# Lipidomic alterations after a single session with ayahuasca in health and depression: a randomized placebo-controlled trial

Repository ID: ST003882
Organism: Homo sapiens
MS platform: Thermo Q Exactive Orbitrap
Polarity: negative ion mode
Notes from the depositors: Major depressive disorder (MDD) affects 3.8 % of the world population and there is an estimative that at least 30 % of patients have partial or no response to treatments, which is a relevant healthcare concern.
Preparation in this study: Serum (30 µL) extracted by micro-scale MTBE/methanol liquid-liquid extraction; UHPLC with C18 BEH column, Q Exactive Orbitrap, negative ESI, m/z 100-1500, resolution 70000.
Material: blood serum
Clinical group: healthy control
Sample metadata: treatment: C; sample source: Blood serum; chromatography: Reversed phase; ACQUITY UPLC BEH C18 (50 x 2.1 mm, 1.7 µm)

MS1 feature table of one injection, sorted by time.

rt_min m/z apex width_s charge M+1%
7.79 445.2584 7.8e4 4 - -
7.80 125.0431 7.9e4 23 - -
7.80 408.8693 6.9e4 13 - -
7.81 599.2147 7.7e4 9 - -
7.81 229.1078 7.1e4 20 - -
7.81 287.1139 7.1e4 7 - -
7.83 352.9487 1.0e5 25 - -
7.83 127.0764 9.6e4 88 - -
7.84 301.1654 8.8e4 18 - -
7.84 331.1761 7.4e4 8 - -
7.85 654.8082 8.1e4 11 - -
7.85 187.1339 7.8e4 18 - -
7.86 470.2603 1.5e5 7 - -
7.86 410.1626 9.4e4 24 - -
7.86 361.1867 7.8e4 12 - -
7.86 403.1969 7.7e4 19 - -
7.88 624.2357 1.9e5 24 - -
7.88 376.8913 8.9e4 32 - -
7.88 175.0974 7.9e4 13 - -
7.89 246.9942 9.6e4 16 - -
7.89 845.6099 9.5e4 14 - -
7.89 563.2741 7.2e4 10 - -
7.89 381.0330 6.8e4 8 - -
7.90 140.9726 1.3e5 24 - -
7.91 243.1237 1.4e5 7 - -
7.91 224.0232 1.0e5 15 - -
7.91 131.0613 8.5e4 24 - -
7.93 248.0798 1.5e5 13 - -
7.93 371.2075 9.4e4 3 - -
7.93 215.1652 7.9e4 24 - -
7.94 155.0050 8.5e4 15 - -
7.94 229.1442 8.0e4 8 - -
7.94 223.0279 7.1e4 7 - -
7.95 375.9958 8.8e4 10 - -
7.95 316.9242 7.3e4 14 - -
7.96 173.0454 9.8e4 17 - -
7.96 255.9605 9.5e4 21 - -
7.96 345.1554 9.3e4 12 - -
7.96 142.0121 7.8e4 10 - -
7.96 116.9285 7.6e4 16 - -
7.97 327.2540 8.2e4 24 - -
7.97 161.0455 8.0e4 7 - -
7.99 569.2224 1.5e5 21 - -
7.99 549.2589 1.3e5 10 - -
7.99 431.2279 1.3e5 29 - -
7.99 227.1289 9.2e4 12 - -
8.00 155.1076 1.3e5 20 - -
8.00 257.2395 1.2e5 30 - -
8.00 568.2261 1.1e5 17 - -
8.00 512.8374 8.0e4 7 - -
8.00 245.1030 7.8e4 3 - -
8.00 442.9796 7.0e4 4 - -
8.01 228.0453 2.0e5 53 - -
8.02 301.0776 1.3e5 16 - -
8.02 241.1445 1.2e5 28 - -
8.02 403.2332 9.7e4 12 - -
8.02 789.6127 8.5e4 8 - -
8.02 341.2699 8.1e4 21 - -
8.02 224.9926 7.9e4 7 - -
8.02 182.9883 7.9e4 7 - -
8.04 844.6067 3.1e5 26 - -
8.04 379.2520 2.4e5 32 - -
8.04 112.0016 1.1e5 58 - -
8.04 255.1237 1.1e5 10 - -
8.04 118.9182 9.9e4 6 - -
8.04 129.0193 9.7e4 26 - -
8.04 223.0280 9.6e4 8 - -
8.04 175.0975 8.6e4 6 - -
8.05 403.1967 1.3e5 8 - -
8.05 127.0764 1.2e5 14 - -
8.05 598.2193 1.2e5 8 - -
8.05 509.3571 1.1e5 4 - -
8.05 149.0093 1.1e5 23 - -
8.05 301.1293 1.0e5 21 - -
8.05 283.1918 8.7e4 4 - -
8.06 465.5703 2.0e5 4 - -
8.06 816.5757 1.9e5 37 - -
8.06 248.0799 1.4e5 10 - -
8.06 588.3056 1.2e5 3 - -
8.06 298.2466 1.0e5 31 - -
8.06 271.1915 9.7e4 5 - -
8.06 358.9459 9.3e4 9 - -
8.06 557.2980 9.1e4 7 - -
8.06 408.8686 9.0e4 6 - -
8.06 259.1187 8.7e4 29 - -
8.06 371.2079 8.1e4 13 - -
8.07 271.1188 1.2e5 19 - -
8.07 685.5998 1.1e5 19 - -
8.07 661.5502 1.1e5 17 - -
8.07 625.2369 1.1e5 26 - -
8.07 475.2538 9.9e4 17 - -
8.07 131.0614 9.4e4 7 - -
8.07 317.1968 8.8e4 10 - -
8.07 468.5517 8.6e4 7 - -
8.07 208.0978 7.4e4 8 - -
8.09 597.2177 2.4e5 18 - -
8.09 216.0042 1.4e5 15 - -
8.09 140.9725 1.3e5 16 - -
8.09 259.1552 1.1e5 25 - -
8.09 216.9889 9.8e4 5 - -
8.09 359.2076 9.6e4 5 - -
8.09 243.1600 9.6e4 24 - -
8.10 202.0296 1.8e5 6 - -
8.10 215.1288 1.4e5 27 - -
8.10 495.3370 1.1e5 6 - -
8.10 341.1959 9.5e4 8 - -
8.10 348.8759 8.4e4 6 - -
8.11 842.5911 3.6e5 41 - -
8.11 257.2394 1.4e5 13 - -
8.11 597.2551 7.6e4 25 - -
8.12 280.2362 1.6e5 28 - -
8.12 690.3377 1.4e5 7 - -
8.12 360.9768 1.3e5 7 - -
8.12 375.1663 1.2e5 21 - -
8.12 157.0505 1.1e5 24 - -
8.12 231.0872 1.0e5 5 - -
8.12 173.0454 9.8e4 5 - -
8.12 408.2862 8.5e4 10 - -
8.13 465.5770 2.5e5 3 - -
8.13 411.3481 1.6e5 29 - -
8.13 116.9285 1.4e5 10 - -
8.13 357.1918 1.2e5 28 - -
8.13 641.2597 1.1e5 8 - -
8.13 407.1862 8.6e4 4 - -
8.13 251.1482 8.6e4 4 - -
8.13 174.9620 8.1e4 7 - -
8.13 200.9451 7.3e4 6 - -
8.15 144.0453 2.1e5 51 - -
8.15 466.3373 1.7e5 8 - -
8.15 186.1135 1.7e5 29 - -
8.15 271.2280 1.4e5 27 - -
8.15 173.1181 1.2e5 3 - -
8.15 203.9825 9.7e4 10 - -
8.15 592.3203 9.3e4 7 - -
8.16 229.1443 9.9e4 12 - -
8.17 445.2668 1.9e5 11 - -
8.17 241.1808 1.2e5 6 - -
8.17 299.1864 1.1e5 10 - -
8.17 365.0317 1.1e5 6 - -
8.17 145.0869 1.0e5 5 - -
8.17 223.0276 9.6e4 8 - -
8.18 414.8865 2.6e5 44 - -
8.18 313.2384 1.1e5 10 - -
8.18 625.2863 9.3e4 9 - -
8.19 141.0112 3.0e5 29 - -
8.19 465.0348 2.7e5 7 - -
8.19 567.2241 2.7e5 29 - -
8.19 199.1338 1.9e5 7 - -
8.19 371.8682 1.2e5 6 - -
8.19 487.2096 1.1e5 14 - -
8.21 319.0335 2.0e5 8 - -
8.21 621.2977 1.6e5 7 - -
8.21 118.9182 1.4e5 7 - -
8.21 264.9461 1.4e5 17 - -
8.21 681.5782 1.1e5 14 - -
8.22 857.5169 2.1e5 4 - -
8.22 561.4508 1.8e5 14 - -
8.22 763.5873 1.6e5 26 - -
8.22 298.1563 1.5e5 18 - -
8.22 199.0454 1.4e5 12 - -
8.22 330.8927 1.3e5 12 - -
8.22 633.4941 1.2e5 6 - -
8.22 122.0328 1.2e5 7 - -
8.22 112.9823 1.2e5 7 - -
8.22 423.2598 1.1e5 4 - -
8.22 523.2349 9.6e4 6 - -
8.23 418.3253 1.4e5 11 - -
8.23 158.9888 1.2e5 14 - -
8.23 390.2957 1.1e5 24 - -
8.23 391.2893 8.5e4 7 - -
8.24 465.5842 2.3e5 4 - -
8.24 141.0920 1.4e5 13 - -
8.24 565.2672 1.3e5 8 - -
8.24 141.0625 1.2e5 8 - -
8.24 246.9940 1.1e5 6 - -
8.24 178.1237 8.3e4 6 - -
8.26 548.2577 3.4e5 53 - -
8.26 845.6105 2.0e5 18 - -
8.26 640.2656 1.6e5 4 - -
8.26 833.5195 1.5e5 5 - -
8.26 691.5582 1.3e5 3 - -
8.26 445.2425 1.2e5 27 - -
8.26 289.1295 1.2e5 5 - -
8.26 204.0265 1.1e5 8 - -
8.26 183.0046 1.0e5 7 - -
8.26 199.0526 1.0e5 7 - -
8.26 330.9559 9.8e4 7 - -
8.26 301.0106 8.0e4 6 - -
8.27 239.1288 1.6e5 20 - -
8.27 599.2151 1.2e5 17 - -
8.27 343.1757 1.2e5 8 - -
8.27 459.2613 9.8e4 9 - -
8.27 403.2328 9.5e4 4 - -
8.27 147.9629 9.4e4 8 - -
8.28 144.1110 2.5e5 7 - -
8.28 446.2603 1.7e5 25 - -
8.28 357.1918 1.6e5 3 - -
8.28 329.1604 1.5e5 31 - -
8.28 841.5784 1.5e5 11 - -
8.28 354.0136 1.2e5 7 - -
8.28 116.0799 1.1e5 13 - -
8.31 242.2206 3.5e5 43 - -
8.31 466.3372 2.6e5 10 - -
8.31 466.3538 1.8e5 7 - -
8.31 663.5298 1.7e5 7 - -
8.31 113.0608 1.4e5 29 - -
8.31 625.2861 1.3e5 10 - -
8.31 551.3427 1.3e5 7 - -
8.32 137.0272 3.2e5 6 - -
8.32 253.2172 2.6e5 42 - -
8.32 369.3011 2.3e5 12 - -
8.32 487.2091 1.5e5 7 - -
8.32 485.2132 1.5e5 26 - -
8.32 148.9700 1.4e5 15 - -
8.32 194.9885 1.3e5 11 - -
8.32 525.3295 1.3e5 8 - -
8.32 301.1654 1.2e5 15 - -
8.32 457.2447 1.1e5 12 - -
8.33 141.0114 3.1e5 16 - -
8.33 245.1030 1.3e5 7 - -
8.33 365.0314 1.1e5 6 - -
8.34 228.2048 2.3e5 27 - -
8.34 323.2203 1.6e5 11 - -
8.34 312.2988 1.4e5 7 - -
8.34 301.1292 1.0e5 5 - -
8.34 393.1705 1.0e5 15 - -
8.35 466.2651 2.4e5 14 - -
8.35 447.3342 1.7e5 15 - -
8.35 125.0431 1.4e5 6 - -
8.35 187.1339 1.3e5 4 - -
8.35 112.0016 1.2e5 4 - -
8.35 192.1394 1.1e5 10 - -
8.37 267.2328 2.0e5 26 - -
8.37 159.9754 1.6e5 8 - -
8.37 437.0253 1.5e5 4 - -
8.37 280.9739 1.3e5 7 - -
8.37 449.0990 1.2e5 17 - -
8.37 687.5394 1.1e5 9 - -
8.38 141.0613 1.8e5 48 - -
8.38 393.2670 1.3e5 12 - -
8.38 127.9965 1.1e5 9 - -
8.39 285.0259 1.8e5 7 - -
8.39 243.1236 1.7e5 20 - -
8.39 525.3089 1.7e5 13 - -
8.39 271.2280 1.3e5 16 - -
8.39 213.0152 1.3e5 9 - -
8.39 257.2394 1.2e5 12 - -
8.40 137.0273 4.3e5 7 - -
8.40 217.0133 3.2e5 25 - -
8.40 663.3186 2.2e5 9 - -
8.40 624.2356 1.6e5 7 - -
8.40 621.2614 1.6e5 8 - -
8.40 125.0970 1.6e5 20 - -
8.40 913.5554 1.3e5 4 - -
8.40 354.0138 1.3e5 10 - -
8.40 289.1293 1.1e5 7 - -
8.41 392.9048 1.9e5 16 - -
8.41 178.0953 1.5e5 11 - -
8.41 387.2029 1.5e5 36 - -
8.41 357.1917 1.4e5 9 - -
8.41 311.9013 1.3e5 6 - -
8.41 287.0444 1.2e5 11 - -
8.41 186.1134 1.1e5 4 - -
8.41 327.1447 1.0e5 5 - -
8.43 401.2185 2.2e5 29 - -
8.43 343.1758 1.9e5 21 - -
8.43 331.1765 1.3e5 7 - -
8.43 149.0093 1.2e5 13 - -
8.43 229.1440 1.2e5 7 - -
8.43 163.0401 1.2e5 6 - -
8.43 224.9929 1.2e5 24 - -
8.44 381.3374 2.7e5 28 - -
8.44 509.3340 1.3e5 8 - -
8.45 509.3507 2.3e5 10 - -
8.45 843.5910 2.2e5 43 - -
8.45 299.1497 2.0e5 28 - -
8.45 563.2351 1.9e5 4 - -
8.45 438.2779 1.7e5 15 - -
8.45 517.2794 1.5e5 7 - -
8.45 691.3395 1.3e5 9 - -
8.45 394.9810 1.2e5 5 - -
8.46 506.2430 4.7e5 7 1 33
8.46 840.5755 3.2e5 31 1 58
8.46 203.0290 1.9e5 15 - -
8.46 243.1601 1.9e5 29 - -
8.46 165.0407 1.7e5 12 - -
8.46 685.6000 1.5e5 6 - -
8.46 345.1554 1.3e5 9 - -
8.46 459.2619 1.1e5 3 - -
8.46 592.3207 9.6e4 5 - -
8.48 270.2522 2.0e5 30 - -
8.48 408.2863 1.7e5 23 - -
8.48 377.0032 1.7e5 41 - -
8.48 495.3171 1.5e5 8 - -
8.48 387.2724 1.5e5 8 - -
8.48 364.9854 1.3e5 9 - -
8.48 173.0819 1.3e5 8 - -
8.48 126.9871 9.3e4 4 - -
8.49 337.2358 4.7e5 33 - -
8.49 465.0325 3.6e5 15 - -
8.49 463.2932 2.3e5 32 - -
8.49 168.0195 1.8e5 16 - -
8.49 283.1914 1.8e5 12 - -
8.49 431.2279 1.4e5 8 - -
8.49 484.3127 1.3e5 5 - -
8.50 375.2933 4.6e5 39 - -
8.50 202.0295 2.4e5 4 - -
8.50 148.9700 1.3e5 9 - -
8.50 171.0662 1.2e5 5 - -
8.50 466.4328 1.2e5 7 - -
8.51 242.1761 2.7e5 34 - -
8.51 593.5150 1.7e5 25 - -
8.51 327.2538 1.7e5 44 - -
8.51 532.2868 1.5e5 4 - -
8.51 264.9461 1.3e5 11 - -
8.51 657.3713 1.1e5 9 - -
8.52 391.3054 3.9e5 30 - -
8.52 537.4873 2.5e5 28 - -
8.52 660.5533 2.2e5 28 - -
8.52 663.5280 2.1e5 9 - -
8.52 216.9174 1.8e5 20 - -
8.52 627.3414 1.6e5 8 - -
8.52 510.3535 1.4e5 10 - -
8.54 365.0316 1.9e5 7 - -
8.54 336.9098 1.8e5 16 - -
8.54 407.2934 1.8e5 13 - -
8.54 845.6094 1.5e5 7 - -
8.54 116.0799 1.4e5 7 - -
8.54 201.0768 1.3e5 31 - -
8.55 465.5829 3.7e5 16 - -
8.55 563.2744 2.7e5 30 - -
8.55 396.9832 1.8e5 20 - -
8.55 387.2031 1.5e5 17 - -
8.55 629.3003 1.4e5 9 - -
8.55 853.5336 1.4e5 8 - -
8.55 323.2203 1.3e5 11 - -
8.55 616.2714 1.3e5 15 - -
8.55 153.0920 1.1e5 9 - -
8.55 213.1131 1.0e5 6 - -
8.55 158.9888 9.6e4 12 - -
8.56 300.2626 2.0e5 56 - -
8.56 625.2864 1.4e5 10 - -
8.56 156.0049 1.2e5 22 - -
8.57 549.2942 1.8e5 18 - -
8.57 127.0400 1.4e5 52 - -
8.57 217.0898 1.2e5 6 - -
8.58 466.3372 3.0e5 9 - -
8.58 366.2699 1.6e5 25 - -
8.58 311.9015 1.5e5 12 - -
8.58 317.1966 1.4e5 24 - -
8.60 460.3304 3.0e5 56 - -
8.60 466.0412 2.2e5 54 - -
8.60 351.2205 2.0e5 48 - -
8.60 437.0252 2.0e5 22 - -
8.60 259.1553 1.3e5 6 - -
8.60 331.1763 1.2e5 5 - -
8.60 229.0442 1.2e5 6 - -
8.60 407.1864 1.2e5 4 - -
8.60 391.2901 1.0e5 7 - -
8.60 249.1494 1.0e5 4 - -
8.61 547.2956 3.8e5 9 - -
8.61 495.3434 2.9e5 11 - -
8.61 302.9988 1.9e5 26 - -
8.61 411.3482 1.6e5 17 - -
8.61 255.9489 1.6e5 14 - -
8.61 203.0293 1.6e5 20 - -
8.61 229.1078 1.5e5 9 - -
8.61 319.0336 1.4e5 9 - -
8.61 588.3069 1.3e5 16 - -
8.62 487.2896 3.4e5 55 - -
8.62 465.5661 3.2e5 9 - -
8.62 336.9097 1.8e5 9 - -
8.62 467.2313 1.4e5 12 - -
8.63 417.3406 3.2e5 72 - -
8.63 423.3840 3.0e5 39 - -
8.63 522.2385 2.6e5 52 - -
8.63 257.1029 1.6e5 15 - -
8.64 687.5720 3.2e5 20 - -
8.64 731.4770 2.1e5 34 - -
8.64 199.1339 1.9e5 36 - -
8.64 835.5337 1.9e5 4 - -
8.64 529.2690 1.6e5 4 - -
8.66 659.5491 4.4e5 12 - -
8.66 441.0174 2.0e5 13 - -
8.66 100.9335 1.8e5 39 - -
8.66 561.3251 1.5e5 9 - -
8.67 325.3111 3.5e5 39 - -
8.67 548.3131 3.1e5 5 - -
8.67 445.2680 2.0e5 8 - -
8.67 201.0767 1.7e5 7 - -
8.67 226.1448 1.1e5 7 - -
8.68 202.0294 2.4e5 4 - -
8.68 446.2604 2.1e5 8 - -
8.68 113.0608 1.9e5 8 - -
8.68 217.1080 1.8e5 18 - -
8.68 245.9968 1.6e5 29 - -
8.68 282.2522 1.6e5 9 - -
8.68 371.2081 1.4e5 15 - -
8.68 227.1652 1.4e5 8 - -
8.69 466.3536 2.3e5 12 - -
